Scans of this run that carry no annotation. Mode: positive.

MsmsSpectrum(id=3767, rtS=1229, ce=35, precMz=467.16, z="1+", mz=[457.90, 449.37, 448.71, 431.34, 386.54, 385.52, 347.16, 338.14, 334.22, 333.13, 329.15, 302.26, 301.12, 291.22, 227.13, 224.98, 207.13, 189.19], RelativeIntensity=[0.09, 0.08, 0.22, 0.14, 0.12, 0.45, 0.42, 0.27, 0.13, 0.10, 0.44, 0.10, 0.12, 0.27, 0.09, 0.31, 1.00, 0.15])

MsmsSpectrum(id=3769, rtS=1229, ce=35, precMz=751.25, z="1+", mz=[737.24, 733.21, 719.03, 683.76, 669.79, 588.87, 559.03, 540.90, 523.11, 504.98, 454.99, 419.29, 358.96, 325.20, 323.14, 311.28, 295.05, 258.92], RelativeIntensity=[0.12, 0.24, 0.08, 0.08, 0.09, 0.22, 1.00, 0.13, 0.21, 0.11, 0.15, 0.10, 0.09, 0.43, 0.35, 0.28, 0.08, 0.09])

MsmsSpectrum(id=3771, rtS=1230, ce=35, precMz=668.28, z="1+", mz=[650.30, 632.68, 623.02, 614.67, 510.26, 509.21, 456.97, 444.28, 439.07, 424.91, 423.93, 421.18, 406.91, 389.00, 303.03, 248.90, 209.26, 191.26], RelativeIntensity=[0.97, 1.00, 0.10, 0.09, 0.11, 0.09, 0.20, 0.11, 0.24, 0.18, 0.09, 0.13, 0.45, 0.40, 0.11, 0.13, 0.46, 0.16])

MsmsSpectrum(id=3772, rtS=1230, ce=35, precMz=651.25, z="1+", mz=[641.45, 633.15, 620.82, 619.12, 614.98, 607.66, 605.37, 587.31, 553.57, 489.14, 475.25, 474.09, 457.37, 456.75, 431.24, 425.24, 399.30, 279.91], RelativeIntensity=[0.13, 0.83, 0.21, 1.00, 0.16, 0.17, 0.13, 0.18, 0.14, 0.28, 0.25, 0.18, 0.88, 0.22, 0.19, 0.12, 0.30, 0.13])

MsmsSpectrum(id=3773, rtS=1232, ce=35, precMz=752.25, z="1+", mz=[733.75, 730.44, 721.77, 720.17, 718.60, 677.99, 652.10, 618.47, 590.03, 585.04, 576.04, 560.08, 558.11, 504.91, 470.32, 380.24, 322.33, 308.07], RelativeIntensity=[0.36, 0.14, 1.00, 0.12, 0.17, 0.29, 0.12, 0.16, 0.12, 0.09, 0.17, 0.11, 0.26, 0.25, 0.09, 0.11, 0.11, 0.16])

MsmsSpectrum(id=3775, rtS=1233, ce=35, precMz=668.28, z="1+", mz=[650.27, 632.99, 621.93, 614.88, 586.71, 548.36, 492.32, 474.69, 457.22, 438.89, 424.71, 423.95, 406.93, 388.92, 248.77, 231.14, 209.23, 191.19], RelativeIntensity=[0.56, 1.00, 0.13, 0.20, 0.11, 0.10, 0.24, 0.13, 0.13, 0.19, 0.29, 0.12, 0.16, 0.20, 0.17, 0.14, 0.34, 0.18])

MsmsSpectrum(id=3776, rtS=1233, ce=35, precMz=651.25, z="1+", mz=[637.09, 636.00, 633.40, 632.76, 627.05, 623.53, 619.08, 617.20, 615.38, 607.16, 489.09, 475.31, 474.35, 457.20, 439.22, 431.31, 399.28, 357.32], RelativeIntensity=[0.40, 0.14, 0.37, 0.14, 0.44, 0.28, 0.52, 0.12, 0.15, 0.20, 0.09, 0.10, 0.15, 1.00, 0.09, 0.12, 0.22, 0.09])

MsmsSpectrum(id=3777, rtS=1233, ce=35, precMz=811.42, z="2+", mz=[1222.53, 1166.54, 1165.46, 1164.48, 1066.44, 1065.37, 793.52, 788.51, 737.53, 736.76, 728.38, 723.62, 722.79, 680.96, 680.19, 666.61, 665.89, 308.26], RelativeIntensity=[0.10, 0.06, 0.17, 0.09, 0.09, 0.05, 0.11, 0.25, 0.33, 1.00, 0.04, 0.07, 0.13, 0.17, 0.54, 0.14, 0.04, 0.04])

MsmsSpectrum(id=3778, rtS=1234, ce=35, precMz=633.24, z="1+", mz=[621.27, 615.37, 610.04, 597.35, 593.77, 592.89, 571.40, 570.74, 551.79, 545.47, 517.55, 468.01, 420.76, 408.34, 405.68, 403.78, 395.36, 209.31], RelativeIntensity=[0.16, 0.12, 0.09, 0.25, 0.19, 0.15, 0.10, 0.30, 0.24, 0.13, 0.09, 0.17, 0.09, 0.09, 0.14, 0.11, 0.13, 1.00])

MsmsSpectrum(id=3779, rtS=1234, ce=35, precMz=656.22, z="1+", mz=[645.67, 638.24, 622.59, 610.12, 595.51, 590.36, 576.14, 573.05, 572.37, 565.81, 558.76, 494.03, 493.23, 480.25, 479.57, 427.58, 379.17, 361.17], RelativeIntensity=[0.44, 0.32, 0.39, 0.64, 0.35, 0.51, 0.36, 0.73, 0.80, 0.35, 0.41, 0.65, 0.84, 0.55, 0.45, 0.34, 1.00, 0.33])

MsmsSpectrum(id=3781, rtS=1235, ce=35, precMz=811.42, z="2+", mz=[1222.55, 1166.50, 1165.52, 1164.59, 1066.49, 1065.44, 802.03, 793.61, 789.06, 788.28, 737.47, 736.78, 728.10, 722.92, 680.88, 680.20, 667.00, 666.21], RelativeIntensity=[0.09, 0.05, 0.20, 0.09, 0.09, 0.06, 0.04, 0.17, 0.10, 0.20, 0.29, 1.00, 0.07, 0.17, 0.19, 0.41, 0.03, 0.14])

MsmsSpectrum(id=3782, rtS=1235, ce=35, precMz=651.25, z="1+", mz=[637.43, 633.23, 622.48, 619.18, 615.09, 607.54, 584.90, 580.50, 565.08, 475.21, 457.13, 451.55, 424.82, 399.29, 378.16, 367.16, 342.35, 269.41], RelativeIntensity=[0.35, 1.00, 0.24, 0.86, 0.35, 0.20, 0.22, 0.20, 0.23, 0.36, 0.62, 0.20, 0.15, 0.31, 0.14, 0.14, 0.13, 0.13])

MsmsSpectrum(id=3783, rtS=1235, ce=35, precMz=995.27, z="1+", mz=[983.60, 980.51, 959.90, 947.11, 891.38, 865.09, 863.66, 833.07, 746.72, 744.20, 699.50, 512.25, 314.51], RelativeIntensity=[0.37, 0.51, 1.00, 0.73, 0.38, 0.18, 0.65, 0.78, 0.18, 0.50, 0.43, 0.43, 0.41])

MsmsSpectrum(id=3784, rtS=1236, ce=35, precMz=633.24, mz=[615.15, 612.74, 607.33, 604.75, 599.41, 593.73, 577.23, 559.40, 544.36, 543.48, 512.23, 500.85, 498.82, 480.82, 395.46, 343.43, 297.14, 209.25], RelativeIntensity=[0.28, 0.24, 0.23, 0.21, 0.25, 0.31, 0.16, 0.10, 0.31, 0.17, 0.17, 0.11, 0.12, 0.15, 0.10, 0.19, 0.10, 1.00])

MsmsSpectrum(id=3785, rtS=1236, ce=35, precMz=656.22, mz=[641.22, 638.27, 612.20, 602.32, 590.43, 574.93, 572.96, 560.30, 540.88, 517.68, 494.07, 493.11, 480.00, 427.46, 398.73, 391.00, 378.88, 316.07], RelativeIntensity=[0.28, 0.70, 0.26, 0.47, 0.61, 0.65, 0.25, 0.53, 0.73, 0.49, 0.63, 0.64, 1.00, 0.41, 0.27, 0.27, 0.47, 0.34])

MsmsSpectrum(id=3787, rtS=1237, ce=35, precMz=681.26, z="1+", mz=[663.21, 653.60, 637.33, 627.36, 606.01, 595.07, 586.25, 552.04, 531.24, 519.08, 501.45, 437.48, 400.60, 373.95, 373.02, 372.17, 310.29, 248.16], RelativeIntensity=[0.61, 0.12, 0.08, 0.17, 0.12, 0.22, 0.14, 0.54, 0.22, 0.26, 0.11, 0.11, 0.13, 0.50, 0.39, 1.00, 0.08, 0.26])

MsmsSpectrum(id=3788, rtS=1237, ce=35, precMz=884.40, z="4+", mz=[1147.48, 1141.70, 1136.53, 1135.44, 1130.93, 1115.24, 1097.22, 1087.25, 1081.03, 1063.55, 1029.14, 870.69, 869.15, 866.14, 856.41, 852.54, 849.72, 839.55], RelativeIntensity=[0.41, 0.37, 0.27, 0.35, 1.00, 0.31, 0.24, 0.23, 0.28, 0.30, 0.26, 0.28, 0.24, 0.38, 0.28, 0.25, 0.45, 0.23])

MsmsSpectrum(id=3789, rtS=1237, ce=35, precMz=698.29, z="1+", mz=[680.30, 677.53, 671.14, 645.49, 610.14, 542.58, 536.02, 518.68, 517.97, 501.16, 500.52, 483.11, 404.13, 399.27, 371.03, 343.30, 342.70, 325.23], RelativeIntensity=[0.36, 0.11, 0.06, 0.17, 0.09, 0.09, 0.07, 1.00, 0.15, 0.34, 0.19, 0.19, 0.07, 0.06, 0.08, 0.19, 0.38, 0.34])

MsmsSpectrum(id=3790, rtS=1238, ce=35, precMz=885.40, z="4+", mz=[1147.46, 1142.20, 1137.32, 1135.85, 1131.24, 1128.11, 1125.31, 1122.10, 1109.70, 1099.53, 1090.32, 1087.12, 869.78, 866.28, 856.79, 849.95, 848.14, 845.55], RelativeIntensity=[0.31, 0.33, 0.43, 0.29, 1.00, 0.19, 0.19, 0.23, 0.23, 0.21, 0.15, 0.15, 0.25, 0.35, 0.22, 0.26, 0.15, 0.19])

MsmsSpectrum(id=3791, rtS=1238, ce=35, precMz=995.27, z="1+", mz=[978.26, 977.51, 963.97, 963.24, 947.36, 928.55, 897.39, 801.62, 706.61, 699.06, 625.94, 475.30, 367.99], RelativeIntensity=[0.15, 0.65, 1.00, 0.29, 0.49, 0.60, 0.40, 0.31, 0.25, 0.08, 0.11, 0.19, 0.13])

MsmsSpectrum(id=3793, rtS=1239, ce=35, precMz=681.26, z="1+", mz=[666.92, 663.08, 659.09, 626.23, 606.07, 551.95, 551.10, 504.64, 490.28, 393.07, 374.11, 373.19, 372.10, 339.86, 309.20, 308.26, 268.88, 247.57], RelativeIntensity=[0.14, 0.38, 0.16, 0.20, 0.13, 0.48, 0.42, 0.17, 0.13, 0.17, 0.73, 0.59, 1.00, 0.16, 0.13, 0.13, 0.15, 0.15])

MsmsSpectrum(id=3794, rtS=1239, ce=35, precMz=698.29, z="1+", mz=[679.89, 662.43, 616.98, 611.53, 608.49, 560.50, 535.60, 518.75, 517.86, 501.01, 482.94, 365.22, 343.58, 342.89, 341.28, 325.24, 301.15, 251.02], RelativeIntensity=[0.03, 0.02, 0.03, 0.05, 0.03, 0.05, 0.03, 1.00, 0.05, 0.25, 0.04, 0.03, 0.05, 0.24, 0.03, 0.16, 0.03, 0.04])

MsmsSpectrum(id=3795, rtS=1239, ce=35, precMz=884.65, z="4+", mz=[1146.90, 1141.77, 1137.00, 1135.89, 1130.81, 1129.79, 1127.24, 1124.10, 1121.56, 1092.40, 1087.07, 870.86, 869.05, 866.23, 865.57, 849.49, 847.66, 832.20], RelativeIntensity=[0.49, 0.58, 0.34, 0.74, 1.00, 0.22, 0.31, 0.23, 0.33, 0.21, 0.22, 0.25, 0.41, 0.29, 0.31, 0.30, 0.21, 0.22])

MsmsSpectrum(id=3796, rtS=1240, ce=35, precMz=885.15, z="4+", mz=[1141.55, 1137.22, 1135.99, 1131.20, 1127.83, 1125.03, 1116.01, 1109.39, 1099.50, 1097.82, 1093.50, 1092.45, 1063.98, 869.02, 856.85, 852.48, 849.75, 848.62], RelativeIntensity=[0.55, 0.58, 0.44, 1.00, 0.47, 0.58, 0.50, 0.35, 0.41, 0.49, 0.33, 0.41, 0.47, 0.60, 0.45, 0.48, 0.46, 0.32])

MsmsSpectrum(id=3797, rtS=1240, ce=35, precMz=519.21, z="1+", mz=[501.10, 483.18, 465.20, 421.13, 367.18, 343.19, 325.19, 307.20, 293.06, 275.00, 269.24, 251.17, 233.12, 209.28, 205.07, 187.24, 184.99, 169.19], RelativeIntensity=[0.35, 0.16, 0.03, 0.03, 0.05, 1.00, 0.42, 0.16, 0.04, 0.03, 0.05, 0.19, 0.09, 0.05, 0.06, 0.04, 0.04, 0.03])

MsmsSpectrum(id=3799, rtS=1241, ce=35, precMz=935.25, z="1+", mz=[903.18, 871.63, 837.33, 829.45, 741.20, 716.29, 694.30, 636.08, 617.38, 613.19, 510.28, 498.98, 492.97, 457.81, 375.28, 337.15, 309.50], RelativeIntensity=[0.47, 0.11, 0.41, 0.16, 0.27, 0.33, 0.60, 1.00, 0.43, 0.16, 0.96, 0.23, 0.39, 0.38, 0.15, 0.19, 0.56])

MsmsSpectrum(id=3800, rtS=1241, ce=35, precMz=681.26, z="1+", mz=[663.03, 631.97, 615.05, 607.12, 606.13, 551.91, 514.57, 488.58, 487.63, 483.96, 433.33, 374.28, 373.17, 371.99, 308.82, 250.14, 249.27, 248.24], RelativeIntensity=[0.15, 0.08, 0.11, 0.17, 0.21, 0.62, 0.29, 0.13, 0.10, 0.07, 0.07, 0.31, 0.60, 1.00, 0.07, 0.08, 0.08, 0.25])

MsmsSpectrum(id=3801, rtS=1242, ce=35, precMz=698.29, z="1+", mz=[680.39, 662.75, 631.87, 615.02, 600.78, 535.75, 518.97, 518.36, 501.14, 487.38, 436.14, 343.14, 342.39, 325.26, 307.27, 268.95, 251.07, 210.23], RelativeIntensity=[0.17, 0.06, 0.08, 0.06, 0.07, 0.07, 1.00, 0.41, 0.53, 0.06, 0.06, 0.32, 0.14, 0.46, 0.07, 0.06, 0.08, 0.07])

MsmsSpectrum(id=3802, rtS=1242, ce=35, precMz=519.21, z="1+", mz=[501.19, 500.56, 483.25, 453.38, 447.00, 431.09, 372.12, 367.22, 344.10, 343.11, 325.18, 308.08, 307.23, 279.08, 251.23, 215.22, 209.05, 203.98], RelativeIntensity=[0.40, 0.04, 0.13, 0.04, 0.03, 0.04, 0.04, 0.11, 0.09, 1.00, 0.49, 0.03, 0.07, 0.05, 0.23, 0.03, 0.04, 0.03])

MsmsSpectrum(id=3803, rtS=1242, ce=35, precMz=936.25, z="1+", mz=[899.94, 892.43, 848.29, 788.44, 749.25, 509.01, 492.28, 466.36, 465.29, 333.24, 307.53], RelativeIntensity=[1.00, 0.72, 0.93, 0.27, 0.61, 0.57, 0.27, 0.81, 0.53, 0.41, 0.60])

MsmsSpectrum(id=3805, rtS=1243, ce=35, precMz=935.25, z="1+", mz=[890.51, 888.27, 813.03, 809.43, 801.38, 781.83, 733.24, 655.58, 654.74, 650.54, 627.32, 605.19, 465.07, 402.13, 349.34, 345.01, 332.95, 290.96], RelativeIntensity=[0.43, 0.63, 0.48, 0.36, 0.50, 0.36, 0.62, 0.23, 0.57, 0.58, 0.13, 0.23, 1.00, 0.25, 0.14, 0.59, 0.32, 0.56])

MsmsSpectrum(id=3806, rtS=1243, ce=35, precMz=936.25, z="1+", mz=[918.02, 833.02, 810.44, 773.92, 720.47, 691.56, 685.83, 466.02, 464.85, 454.29, 401.23, 377.12, 375.95, 355.17, 334.15, 332.06, 331.25, 308.76], RelativeIntensity=[1.00, 0.40, 0.39, 0.47, 0.29, 0.33, 0.47, 0.30, 0.51, 0.31, 0.32, 0.35, 0.59, 0.27, 0.33, 0.55, 0.24, 0.74])

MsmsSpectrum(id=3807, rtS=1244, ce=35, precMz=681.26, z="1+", mz=[663.20, 642.11, 619.73, 606.26, 599.80, 552.04, 549.62, 528.69, 515.38, 487.57, 448.44, 421.59, 374.09, 373.18, 372.11, 332.84, 249.19, 248.07], RelativeIntensity=[0.26, 0.22, 0.35, 0.21, 0.13, 0.27, 0.25, 0.12, 0.26, 0.39, 0.20, 0.21, 0.29, 0.45, 1.00, 0.16, 0.10, 0.15])

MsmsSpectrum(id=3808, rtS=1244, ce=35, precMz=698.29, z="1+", mz=[680.01, 662.43, 657.41, 522.37, 518.76, 518.15, 511.75, 501.21, 492.52, 483.15, 465.48, 432.18, 427.04, 381.35, 342.84, 325.11, 251.08, 233.14], RelativeIntensity=[0.10, 0.03, 0.06, 0.11, 1.00, 0.22, 0.05, 0.56, 0.04, 0.07, 0.04, 0.03, 0.06, 0.03, 0.35, 0.25, 0.05, 0.03])

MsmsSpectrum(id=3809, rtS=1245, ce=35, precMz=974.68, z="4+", mz=[1255.19, 1250.32, 1249.29, 1244.60, 1243.81, 1238.15, 1235.42, 1218.07, 1200.28, 1185.31, 1179.67, 1174.84, 961.02, 958.54, 956.64, 947.05, 942.04, 913.55], RelativeIntensity=[0.73, 0.82, 0.49, 0.80, 0.46, 0.32, 0.25, 0.33, 0.26, 0.28, 0.26, 0.24, 0.25, 1.00, 0.38, 0.25, 0.24, 0.30])

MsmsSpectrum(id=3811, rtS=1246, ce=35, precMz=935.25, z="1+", mz=[907.69, 898.90, 879.93, 878.45, 844.62, 785.14, 759.23, 758.53, 683.62, 668.45, 639.01, 472.65, 465.19, 433.11, 374.98, 345.22, 308.93], RelativeIntensity=[0.20, 0.06, 0.55, 0.15, 0.25, 0.08, 0.50, 0.11, 0.19, 0.20, 0.25, 0.13, 1.00, 0.10, 0.14, 0.49, 0.04])

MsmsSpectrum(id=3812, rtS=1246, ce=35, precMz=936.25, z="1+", mz=[919.47, 918.64, 886.15, 852.13, 837.45, 739.87, 684.98, 622.57, 526.69, 508.90, 462.99, 437.67, 401.10, 375.31, 333.35], RelativeIntensity=[0.80, 0.56, 0.10, 0.09, 0.29, 1.00, 0.19, 0.42, 0.75, 0.59, 0.38, 0.13, 0.38, 0.09, 0.63])

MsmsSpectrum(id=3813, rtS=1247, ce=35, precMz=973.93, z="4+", mz=[1260.25, 1255.21, 1250.11, 1249.23, 1243.81, 1238.60, 1237.68, 1228.37, 1217.05, 1179.46, 1142.27, 1118.76, 958.56, 956.63, 955.75, 953.95, 951.18, 944.47], RelativeIntensity=[0.31, 0.85, 0.58, 0.84, 0.48, 0.32, 0.34, 0.33, 0.44, 0.73, 0.31, 0.48, 1.00, 0.39, 0.60, 0.37, 0.66, 0.33])

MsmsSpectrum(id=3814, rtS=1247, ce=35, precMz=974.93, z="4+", mz=[1260.71, 1256.47, 1255.60, 1250.55, 1249.45, 1244.61, 1243.70, 1238.34, 1217.74, 1211.52, 1200.29, 1180.04, 1118.78, 958.92, 954.52, 938.26, 937.07, 933.47], RelativeIntensity=[0.25, 0.23, 0.53, 0.76, 0.27, 0.46, 0.38, 0.25, 0.30, 0.26, 0.29, 0.28, 0.21, 1.00, 0.36, 0.23, 0.22, 0.40])

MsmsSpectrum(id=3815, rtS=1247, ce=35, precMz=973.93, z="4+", mz=[1254.61, 1249.47, 1246.39, 1243.63, 1237.12, 1216.95, 1211.61, 1199.60, 1195.20, 1189.32, 1118.26, 960.35, 957.95, 953.86, 950.50, 941.45, 932.45, 930.17], RelativeIntensity=[0.43, 0.90, 0.27, 0.88, 0.30, 0.38, 0.26, 0.45, 0.30, 0.37, 0.41, 0.29, 1.00, 0.42, 0.26, 0.41, 0.43, 0.27])

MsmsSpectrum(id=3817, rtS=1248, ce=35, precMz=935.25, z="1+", mz=[917.19, 853.67, 842.54, 840.17, 821.20, 806.26, 772.64, 764.48, 759.24, 749.17, 733.15, 686.81, 560.51, 511.31, 465.19, 462.37, 375.38, 362.47], RelativeIntensity=[0.13, 0.98, 0.14, 0.22, 0.36, 0.18, 0.25, 0.15, 0.26, 0.11, 0.19, 0.28, 1.00, 0.10, 0.19, 0.17, 0.11, 0.26])

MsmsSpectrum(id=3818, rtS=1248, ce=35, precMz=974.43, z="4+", mz=[1255.87, 1254.96, 1249.96, 1249.04, 1244.06, 1243.11, 1238.13, 1217.18, 1214.97, 1210.90, 1205.18, 1181.88, 1179.47, 958.36, 956.62, 955.51, 941.61, 913.25], RelativeIntensity=[0.45, 0.49, 1.00, 0.43, 0.31, 0.37, 0.28, 0.38, 0.23, 0.45, 0.21, 0.29, 0.29, 0.65, 0.26, 0.21, 0.23, 0.26])

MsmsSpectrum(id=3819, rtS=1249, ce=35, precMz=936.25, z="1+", mz=[918.54, 888.51, 860.54, 760.05, 588.99, 522.37, 465.15, 334.13, 277.28], RelativeIntensity=[0.22, 0.60, 0.14, 0.59, 0.39, 0.15, 0.33, 1.00, 0.26])

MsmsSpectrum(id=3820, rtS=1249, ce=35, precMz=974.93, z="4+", mz=[1255.54, 1251.02, 1250.34, 1249.50, 1244.83, 1244.09, 1240.82, 1238.88, 1238.10, 1217.76, 1211.02, 1179.76, 961.22, 958.66, 954.37, 941.75, 937.96, 913.68], RelativeIntensity=[0.49, 0.30, 0.45, 0.47, 0.17, 0.53, 0.20, 0.21, 0.19, 0.41, 0.29, 0.25, 0.41, 1.00, 0.33, 0.19, 0.27, 0.21])

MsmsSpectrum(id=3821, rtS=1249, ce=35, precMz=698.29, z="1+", mz=[680.19, 665.06, 662.06, 614.72, 608.28, 536.48, 519.06, 518.24, 517.54, 503.02, 501.16, 482.93, 435.29, 365.38, 343.02, 325.13, 324.05, 269.13], RelativeIntensity=[0.75, 0.20, 0.27, 0.21, 0.23, 0.16, 0.63, 0.23, 0.37, 0.18, 1.00, 0.20, 0.23, 0.20, 0.63, 0.64, 0.17, 0.21])

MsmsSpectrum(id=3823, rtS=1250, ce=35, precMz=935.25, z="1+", mz=[848.22, 835.61, 802.84, 785.90, 773.31, 770.31, 765.98, 652.35, 622.93, 309.20], RelativeIntensity=[0.33, 0.35, 0.45, 0.08, 0.45, 0.14, 1.00, 0.54, 0.32, 0.12])

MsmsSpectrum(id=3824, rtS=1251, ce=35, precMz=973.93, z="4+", mz=[1259.56, 1255.77, 1254.94, 1250.09, 1244.30, 1243.53, 1214.58, 1205.53, 1179.43, 1112.56, 958.42, 956.32, 951.12, 938.15, 937.15, 934.65, 913.11, 896.20], RelativeIntensity=[0.28, 0.34, 0.28, 0.45, 0.63, 0.25, 0.22, 0.21, 0.67, 0.23, 1.00, 0.26, 0.40, 0.22, 0.39, 0.25, 0.34, 0.24])

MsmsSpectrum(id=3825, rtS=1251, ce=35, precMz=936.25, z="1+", mz=[903.85, 898.68, 886.17, 870.27, 802.23, 769.72, 752.92, 738.95, 512.29, 499.02, 382.37, 342.71, 293.28], RelativeIntensity=[1.00, 0.80, 0.09, 0.42, 0.22, 0.08, 0.08, 0.10, 0.09, 0.10, 0.19, 0.11, 0.13])

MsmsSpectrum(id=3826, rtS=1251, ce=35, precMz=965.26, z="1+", mz=[924.06, 921.50, 917.32, 898.64, 827.16, 822.86, 789.48, 584.25, 523.44, 465.32, 359.94, 355.16], RelativeIntensity=[0.81, 0.42, 0.46, 1.00, 0.10, 0.49, 0.23, 0.34, 0.51, 0.88, 0.17, 0.42])

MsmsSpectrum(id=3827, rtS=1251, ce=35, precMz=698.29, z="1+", mz=[680.42, 673.37, 652.03, 583.38, 572.77, 549.32, 541.44, 536.15, 521.24, 518.99, 501.15, 483.12, 435.05, 408.26, 345.39, 333.34, 325.27, 298.46], RelativeIntensity=[0.55, 0.15, 0.17, 0.14, 0.42, 0.26, 0.14, 0.23, 0.19, 0.32, 1.00, 0.21, 0.14, 0.21, 0.17, 0.17, 0.17, 0.17])

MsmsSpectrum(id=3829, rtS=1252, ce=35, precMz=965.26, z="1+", mz=[947.36, 921.18, 820.93, 628.87, 619.24, 577.42, 444.45, 410.23, 314.16], RelativeIntensity=[0.21, 0.14, 0.23, 0.56, 1.00, 0.61, 0.14, 0.14, 0.54])

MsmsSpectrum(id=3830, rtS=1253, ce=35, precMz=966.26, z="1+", mz=[934.35, 905.99, 803.82, 799.22, 792.26, 787.11, 651.50, 637.61, 627.98, 555.46, 466.08, 375.34], RelativeIntensity=[0.57, 1.00, 0.85, 0.35, 0.58, 0.56, 0.27, 0.29, 0.22, 0.19, 0.95, 0.58])

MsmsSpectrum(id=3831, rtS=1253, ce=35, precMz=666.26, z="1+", mz=[648.07, 636.22, 635.61, 634.39, 630.89, 629.93, 599.78, 588.17, 544.56, 501.27, 489.73, 472.62, 470.89, 424.67, 407.01, 353.52, 248.79, 233.12], RelativeIntensity=[1.00, 0.31, 0.48, 0.24, 0.73, 0.61, 0.30, 0.28, 0.29, 0.42, 0.27, 0.31, 0.26, 0.40, 0.47, 0.58, 0.41, 0.25])

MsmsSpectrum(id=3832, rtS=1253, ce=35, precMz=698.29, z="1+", mz=[688.32, 683.56, 682.35, 681.39, 680.18, 667.92, 644.77, 625.45, 624.43, 576.28, 535.59, 518.93, 518.29, 508.61, 502.25, 500.93, 422.39, 251.14], RelativeIntensity=[0.14, 0.45, 0.18, 0.15, 1.00, 0.16, 0.35, 0.16, 0.13, 0.24, 0.14, 0.31, 0.26, 0.21, 0.17, 0.19, 0.23, 0.24])

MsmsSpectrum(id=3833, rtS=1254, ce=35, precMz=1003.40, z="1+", mz=[985.91, 971.36, 953.33, 935.08, 841.28, 814.23, 809.21, 796.23, 773.18, 684.18, 679.15, 671.17, 652.11, 647.11, 642.91, 520.78, 490.15, 464.25], RelativeIntensity=[0.13, 0.59, 0.10, 0.17, 0.79, 0.19, 0.26, 0.24, 0.15, 0.20, 0.20, 1.00, 0.19, 0.21, 0.08, 0.10, 0.12, 0.12])

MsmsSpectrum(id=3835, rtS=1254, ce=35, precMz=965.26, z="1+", mz=[947.68, 934.25, 921.80, 905.81, 844.01, 843.31, 785.10, 771.34, 717.32, 500.31, 465.10, 424.90, 360.05, 339.15, 333.30], RelativeIntensity=[0.36, 0.33, 0.74, 0.38, 0.68, 0.19, 0.38, 0.42, 0.84, 0.26, 0.35, 0.44, 0.20, 0.51, 1.00])

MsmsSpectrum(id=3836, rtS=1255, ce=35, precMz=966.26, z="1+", mz=[934.15, 916.33, 801.39, 790.18, 786.14, 785.51, 779.31, 534.50, 523.34, 473.33, 465.37, 340.00], RelativeIntensity=[0.15, 0.54, 0.12, 0.31, 0.13, 1.00, 0.23, 0.54, 0.15, 0.11, 0.36, 0.13])

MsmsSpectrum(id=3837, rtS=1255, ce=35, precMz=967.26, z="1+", mz=[949.31, 874.16, 805.35, 802.22, 741.38, 550.27, 546.09, 499.52, 422.94, 345.07, 339.93], RelativeIntensity=[0.23, 1.00, 0.14, 0.12, 0.32, 0.10, 0.08, 0.20, 0.57, 0.16, 0.06])

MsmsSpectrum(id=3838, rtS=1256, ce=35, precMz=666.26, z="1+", mz=[648.01, 634.32, 630.36, 629.00, 612.76, 565.68, 536.94, 519.27, 486.24, 472.94, 424.71, 418.30, 344.20, 333.19, 326.97, 267.42, 225.22, 207.15], RelativeIntensity=[0.23, 0.52, 0.89, 0.27, 0.33, 0.22, 0.17, 0.14, 0.31, 0.20, 1.00, 0.15, 0.29, 0.14, 0.25, 0.15, 0.22, 0.18])

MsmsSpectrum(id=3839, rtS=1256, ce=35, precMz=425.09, mz=[411.78, 409.62, 408.14, 407.07, 406.26, 389.01, 388.29, 344.12, 305.16, 304.00, 302.72, 285.06, 279.34, 263.22, 261.10, 248.58, 231.24, 127.04], RelativeIntensity=[0.04, 0.03, 0.06, 1.00, 0.29, 0.31, 0.06, 0.41, 0.03, 0.03, 0.09, 0.04, 0.05, 0.05, 0.06, 0.17, 0.14, 0.05])

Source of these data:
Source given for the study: Spinacia oleracea
MS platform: LTQ-FT (Thermo Fisher Scientific)
Run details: organism: Spinacia oleracea; tissue: leaf; cultivar: Kurohaminstarland
Study: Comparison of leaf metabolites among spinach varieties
